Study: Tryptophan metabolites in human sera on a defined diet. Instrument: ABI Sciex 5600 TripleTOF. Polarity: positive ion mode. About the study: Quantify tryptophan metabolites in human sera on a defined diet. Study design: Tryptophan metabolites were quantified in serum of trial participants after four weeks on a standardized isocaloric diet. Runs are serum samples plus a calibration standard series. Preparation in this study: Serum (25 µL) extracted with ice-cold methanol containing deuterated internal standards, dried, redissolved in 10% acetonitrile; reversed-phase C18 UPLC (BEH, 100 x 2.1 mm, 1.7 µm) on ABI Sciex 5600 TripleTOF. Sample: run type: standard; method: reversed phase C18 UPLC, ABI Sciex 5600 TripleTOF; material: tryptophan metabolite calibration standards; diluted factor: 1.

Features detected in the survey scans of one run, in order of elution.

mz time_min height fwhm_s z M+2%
83.946 9.35 1.2e2 48 - -
118.975 9.35 4.9e1 23 - -
134.082 9.39 7.3e1 21 - -
81.058 9.39 5.4e1 28 - -
161.114 9.39 5.3e1 21 - -
234.010 9.43 2.2e2 37 - -
182.982 9.43 2.0e2 23 - -
235.159 9.43 1.9e2 21 - -
245.884 9.43 1.9e2 11 - -
103.965 9.43 1.9e2 30 - -
302.178 9.43 1.8e2 41 - -
128.982 9.43 1.8e2 51 - -
184.128 9.43 1.8e2 16 - -
157.100 9.43 1.7e2 18 - -
131.964 9.43 1.7e2 18 - -
215.918 9.43 1.6e2 21 - -
118.950 9.43 1.5e2 37 - -
110.070 9.43 1.4e2 34 - -
197.937 9.43 1.3e2 18 - -
279.196 9.43 1.3e2 21 - -
195.126 9.43 1.3e2 9 - -
129.080 9.43 1.3e2 28 - -
311.188 9.43 1.2e2 23 - -
137.110 9.43 1.2e2 23 - -
151.937 9.43 1.1e2 28 - -
367.350 9.43 9.6e1 30 - -
158.019 9.43 8.8e1 37 - -
76.939 9.43 4.9e1 11 - -
172.011 9.47 1.9e2 16 - -
91.062 9.47 1.7e2 34 - -
270.313 9.47 1.0e2 34 - -
68.998 9.47 9.9e1 60 - -
151.128 9.47 8.4e1 51 - -
163.957 9.47 5.9e1 23 - -
75.049 9.47 4.7e1 37 - -
70.070 9.47 4.2e1 37 - -
217.886 9.51 2.2e2 12 - -
215.150 9.51 2.1e2 30 - -
129.066 9.51 1.9e2 14 - -
104.019 9.51 1.8e2 34 - -
